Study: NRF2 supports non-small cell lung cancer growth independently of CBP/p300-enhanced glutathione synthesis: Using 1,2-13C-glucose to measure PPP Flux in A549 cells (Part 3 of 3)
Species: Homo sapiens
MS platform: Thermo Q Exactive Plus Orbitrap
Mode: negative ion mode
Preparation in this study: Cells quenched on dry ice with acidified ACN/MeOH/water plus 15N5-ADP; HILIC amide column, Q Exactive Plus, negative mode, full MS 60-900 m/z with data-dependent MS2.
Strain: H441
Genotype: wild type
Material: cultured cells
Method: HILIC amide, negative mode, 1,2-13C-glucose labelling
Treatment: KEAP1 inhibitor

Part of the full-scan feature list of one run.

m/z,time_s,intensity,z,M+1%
336.899,152,3.4e5,1,24
197.056,152,3.0e5,-,-
172.097,152,8.8e5,-,-
259.921,152,5.0e5,-,-
248.849,152,2.8e5,-,-
173.045,152,8.0e5,-,-
200.950,153,5.1e5,-,-
60.016,153,4.5e6,-,-
276.932,153,1.2e6,-,-
194.040,153,1.2e6,-,-
137.986,153,3.2e5,-,-
260.918,153,3.2e5,-,-
97.003,154,1.5e6,-,-
158.033,154,3.1e5,-,-
135.894,155,1.4e6,-,-
97.003,155,1.9e6,1,5
195.010,155,4.8e5,-,-
136.891,155,3.6e6,-,-
114.030,155,3.1e6,-,-
193.013,155,1.5e6,-,-
328.998,156,2.9e5,-,-
158.033,156,3.7e5,-,-
158.039,156,1.3e6,-,-
197.807,156,4.4e5,-,-
61.017,156,2.0e6,-,-
303.002,157,3.5e5,-,-
181.071,157,3.2e5,-,-
157.027,157,7.6e5,-,-
163.006,157,6.6e5,-,-
224.028,157,1.6e6,-,-
150.041,157,4.2e5,-,-
248.846,157,3.3e5,-,-
136.891,158,3.4e6,-,-
61.017,158,2.0e6,-,-
207.013,158,1.1e6,-,-
206.017,158,2.9e5,-,-
251.094,158,2.8e5,-,-
215.023,158,1.5e6,1,8
286.912,158,6.0e5,-,-
147.046,158,4.1e5,-,-
121.049,158,2.8e5,-,-
60.016,159,3.9e6,-,-
217.020,159,5.3e5,-,-
152.029,159,7.5e5,-,-
114.935,159,3.9e5,-,-
213.017,160,5.3e5,-,-
195.810,160,3.3e5,-,-
136.891,160,3.6e6,-,-
135.894,160,1.3e6,-,-
261.055,160,7.4e5,-,-
249.100,162,3.2e5,-,-
298.070,162,5.9e5,1,21
61.017,163,1.7e6,-,-
135.894,164,1.2e6,-,-
135.894,165,1.2e6,-,-
201.053,165,4.8e5,-,-
135.894,167,1.3e6,-,-
201.076,167,3.6e5,-,-
136.891,167,3.3e6,-,-
61.017,169,1.4e6,-,-
89.023,169,4.2e5,-,-
248.846,169,3.0e5,-,-
257.939,170,1.9e6,-,-
232.924,170,7.3e5,-,-
259.936,170,6.0e5,-,-
61.017,170,1.4e6,-,-
135.894,170,1.3e6,-,-
139.983,171,1.8e6,-,-
229.048,172,3.2e5,-,-
135.894,172,1.3e6,-,-
124.006,173,3.4e5,-,-
61.017,173,1.1e6,-,-
96.921,174,2.3e6,-,-
60.016,174,2.7e6,1,2
114.055,175,3.8e5,-,-
96.921,176,2.7e6,-,-
96.968,176,8.6e5,-,-
258.055,176,8.4e5,1,12
254.116,176,1.6e6,-,-
136.891,177,4.0e6,-,-
108.901,177,8.8e5,-,-
110.898,177,6.0e5,-,-
174.946,177,3.4e5,-,-
135.894,177,1.4e6,-,-
198.088,177,4.0e5,1,14
132.945,177,3.5e5,-,-
60.016,178,2.2e6,-,-
99.925,178,9.1e5,-,-
219.087,179,4.7e5,-,-
136.891,179,4.1e6,-,-
135.894,179,1.5e6,-,-
267.074,180,3.5e5,-,-
124.990,180,1.7e6,-,-
150.886,181,5.2e5,-,-
125.899,181,3.6e5,-,-
181.050,182,1.2e6,-,-
117.018,182,4.8e5,-,-
252.088,182,2.9e5,-,-
148.006,183,4.8e5,-,-
96.921,183,3.7e6,-,-
261.055,184,5.9e5,1,12
327.135,184,2.6e6,1,19
363.112,184,3.6e5,1,21
198.035,184,2.8e5,-,-
187.060,184,1.4e6,1,12
196.028,184,5.6e5,-,-
130.956,184,5.1e5,-,-
183.015,185,4.4e5,-,-
78.958,185,1.4e6,-,-
174.946,185,8.8e5,-,-
132.945,185,8.3e5,-,-
134.942,185,3.6e5,-,-
60.016,185,1.6e6,-,-
135.894,185,1.5e6,-,-
99.925,186,1.1e6,-,-
261.128,186,4.6e5,1,16
208.061,186,3.3e5,1,13
96.921,186,4.2e6,-,-
273.128,187,3.7e5,-,-
125.899,187,3.2e5,-,-
174.045,187,1.5e6,1,5
72.942,187,1.1e6,-,-
215.032,187,4.7e5,-,-
70.945,187,1.3e6,-,-
159.946,187,3.4e5,-,-
135.894,188,1.6e6,-,-
99.925,188,1.3e6,-,-
526.350,188,3.3e5,1,23
91.030,188,2.9e5,-,-
96.921,188,4.7e6,-,-
89.023,188,7.2e5,-,-
116.971,188,5.6e5,-,-
99.925,189,1.3e6,-,-
220.110,189,3.0e5,-,-
60.016,190,1.4e6,-,-
134.896,191,4.4e5,-,-
294.032,191,3.2e5,-,-
172.957,191,8.9e5,-,-
489.143,191,3.8e5,1,25
233.076,191,3.8e5,2,21
135.894,192,1.4e6,-,-
217.003,193,3.3e6,1,5
112.998,193,5.9e5,-,-
145.061,193,3.9e5,-,-
154.946,193,3.8e5,-,-
216.124,193,1.1e6,-,-
128.034,193,2.9e6,1,8
90.026,193,7.7e5,-,-
130.888,193,3.0e5,-,-
99.925,194,1.2e6,-,-
117.018,194,1.1e6,-,-
241.119,194,4.5e5,-,-
361.046,194,4.3e5,-,-
134.897,194,3.2e5,-,-
526.166,194,2.0e6,1,30
79.956,194,5.5e5,-,-
92.930,194,3.2e5,-,-
60.016,194,3.7e6,-,-
265.030,194,3.2e6,-,-
148.990,194,3.1e6,1,7
263.023,194,3.1e6,1,12
218.103,194,2.9e6,1,15
159.029,194,2.7e6,-,-
220.110,194,2.3e6,1,11
226.968,194,2.3e6,-,-
150.997,194,1.7e6,-,-
115.020,194,1.7e6,-,-
211.037,194,1.6e6,-,-
97.028,194,1.3e6,-,-
120.011,194,1.3e6,-,-
160.841,194,1.2e6,-,-
267.036,194,1.0e6,-,-
117.026,194,1.0e6,-,-
208.061,194,9.9e5,-,-
162.022,194,9.8e5,-,-
162.838,194,9.8e5,-,-
173.045,194,7.7e5,-,-
112.039,194,7.1e5,-,-
131.034,194,6.8e5,-,-
180.033,194,5.9e5,-,-
163.024,194,5.8e5,-,-
273.030,194,5.3e5,-,-
285.111,194,5.0e5,-,-
113.023,194,4.6e5,-,-
114.023,194,4.4e5,-,-
182.040,194,4.3e5,-,-
160.007,194,3.3e5,-,-
175.060,194,3.0e5,-,-
114.019,194,2.9e5,-,-
233.061,194,2.8e5,-,-
178.017,194,3.5e6,1,9
144.029,194,3.2e6,1,7
125.000,194,2.5e6,1,7
70.029,194,2.0e6,-,-
160.061,194,1.9e6,-,-
127.007,194,1.8e6,-,-
175.024,194,1.6e6,-,-
190.017,194,1.5e6,1,14
228.975,194,1.4e6,-,-
162.067,194,1.2e6,-,-
